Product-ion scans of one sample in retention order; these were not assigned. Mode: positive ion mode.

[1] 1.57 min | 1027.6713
strong (>30%): 1027.6641
medium (5-30%): 496.3422 518.3199 546.3562 991.6768 992.6783 1013.6532 1014.6606
weak (<5%): 459.2458 497.3362 519.3246 568.3367 1015.6588 1024.3724

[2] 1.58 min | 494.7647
strong (>30%): 184.0725 313.2667 431.1943 478.3239
medium (5-30%): 104.1155 122.1404 440.3662 472.7785 476.3713 478.3434

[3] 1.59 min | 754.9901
strong (>30%): 496.3381 518.3217 754.9883
medium (5-30%): 104.1061 184.0728 459.2490 478.3273 497.3454 519.3237
weak (<5%): 460.2557 462.2652 507.3257 599.4446

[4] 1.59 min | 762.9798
strong (>30%): 762.9780
medium (5-30%): 515.3124
weak (<5%): 104.1079 184.0752 478.2675 478.3272 485.7674 496.3408 510.3503 515.8179 534.2832 534.3007 555.1626 760.5450

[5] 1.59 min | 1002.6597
strong (>30%): 991.6705 1002.6557
medium (5-30%): 496.3376 518.3166 992.6744
weak (<5%): 104.1070 184.0729 459.2468 478.3311 497.3495 510.3596 534.2923 754.9889 999.9645

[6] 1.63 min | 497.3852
strong (>30%): 184.0726 185.0754 479.3324
medium (5-30%): 86.0977 104.1075 105.1109 124.9997 166.0627 258.1100 314.2776 420.2593 495.7634
weak (<5%): 259.1127 313.2739

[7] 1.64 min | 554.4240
strong (>30%): 496.3398
medium (5-30%): 184.0727 478.3295
weak (<5%): 104.1075

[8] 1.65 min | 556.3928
strong (>30%): 498.3437 521.4197
medium (5-30%): 184.0730 371.2281 391.3559 480.3327 497.3444 503.4089 526.3042 526.8077 539.4271
weak (<5%): 104.1072 467.3864 556.3885

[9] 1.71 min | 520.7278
strong (>30%): 184.0728 461.2547 502.3298
medium (5-30%): 86.0981 104.1069 124.9983 459.2366 460.2543 466.3718 485.2578 496.3381 502.3912 503.4037 518.3204

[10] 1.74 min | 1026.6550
strong (>30%): 1026.6655
medium (5-30%): 518.3223 522.3557 534.2987 544.3364 560.3074 1013.6490 1014.6721
weak (<5%): 485.2650 496.3459 519.3287 523.3575 532.3241 545.3289

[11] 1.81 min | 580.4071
strong (>30%): 522.3553
medium (5-30%): 184.0735 504.3455 580.4074
weak (<5%): 104.1081

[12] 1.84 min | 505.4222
strong (>30%): 446.2748 505.4211
medium (5-30%): 385.2318 401.2361 407.3248 445.2440 445.2711 469.4007 487.4108
weak (<5%): 104.1089 105.1129 459.4170 487.3074 487.4421

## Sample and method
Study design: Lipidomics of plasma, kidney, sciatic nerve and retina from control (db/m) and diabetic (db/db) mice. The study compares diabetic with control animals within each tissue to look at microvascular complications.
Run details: run type: pooled QC
Dataset: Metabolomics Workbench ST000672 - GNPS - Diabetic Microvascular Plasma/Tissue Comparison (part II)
